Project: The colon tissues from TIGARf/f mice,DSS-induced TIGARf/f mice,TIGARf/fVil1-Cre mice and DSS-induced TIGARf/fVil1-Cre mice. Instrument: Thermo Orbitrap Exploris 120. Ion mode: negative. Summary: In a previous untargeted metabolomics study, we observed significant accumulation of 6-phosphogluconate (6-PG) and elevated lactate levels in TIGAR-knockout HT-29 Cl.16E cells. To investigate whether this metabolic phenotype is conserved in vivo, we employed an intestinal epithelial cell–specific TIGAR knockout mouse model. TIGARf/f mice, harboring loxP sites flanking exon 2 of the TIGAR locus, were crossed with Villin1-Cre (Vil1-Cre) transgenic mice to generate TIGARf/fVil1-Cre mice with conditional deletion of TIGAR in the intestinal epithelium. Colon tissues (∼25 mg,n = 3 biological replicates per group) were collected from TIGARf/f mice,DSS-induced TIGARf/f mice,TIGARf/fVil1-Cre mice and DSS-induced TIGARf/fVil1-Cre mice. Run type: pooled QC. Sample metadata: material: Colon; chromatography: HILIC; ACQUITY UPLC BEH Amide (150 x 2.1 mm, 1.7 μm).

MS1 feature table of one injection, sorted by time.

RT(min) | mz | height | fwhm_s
1.12 | 623.4440 | 6.1e5 | 1
1.12 | 603.4751 | 5.1e5 | 1
1.12 | 467.2386 | 4.4e5 | 2
1.12 | 223.0723 | 3.3e5 | 3
1.13 | 645.4287 | 1.2e6 | 1
1.13 | 381.2412 | 1.2e6 | 2
1.13 | 368.2415 | 1.2e6 | 2
1.13 | 284.2587 | 1.0e6 | 2
1.13 | 75.8089 | 8.5e5 | 1
1.13 | 70.8166 | 7.5e5 | 2
1.13 | 377.2360 | 7.3e5 | 2
1.13 | 346.2355 | 7.3e5 | 2
1.13 | 711.4565 | 6.3e5 | 1
1.13 | 261.0436 | 5.5e5 | 1
1.13 | 404.1843 | 5.4e5 | 1
1.13 | 159.0565 | 4.6e5 | 2
1.13 | 447.2704 | 4.3e5 | 2
1.13 | 288.9965 | 3.8e5 | 2
1.13 | 118.9926 | 3.3e5 | 19
1.13 | 273.1344 | 2.8e5 | 2
1.13 | 224.0566 | 2.5e5 | 3
1.13 | 348.2516 | 1.1e6 | 2
1.13 | 713.4668 | 6.5e5 | 2
1.13 | 399.2188 | 6.0e5 | 2
1.13 | 414.2258 | 5.8e5 | 2
1.13 | 371.2199 | 4.8e5 | 1
1.14 | 258.0884 | 1.2e6 | 2
1.14 | 78.9189 | 4.2e5 | 6
1.14 | 203.0740 | 4.2e5 | 3
1.14 | 364.2100 | 1.1e6 | 2
1.14 | 392.2200 | 9.0e5 | 1
1.14 | 117.9287 | 7.7e5 | 18
1.14 | 344.2199 | 7.7e5 | 1
1.14 | 191.1805 | 7.6e5 | 1
1.14 | 353.3051 | 5.3e5 | 3
1.14 | 182.0462 | 4.3e5 | 3
1.14 | 351.2510 | 3.8e5 | 2
1.15 | 559.4712 | 1.3e6 | 2
1.15 | 498.3547 | 9.9e5 | 3
1.15 | 229.1961 | 8.2e5 | 1
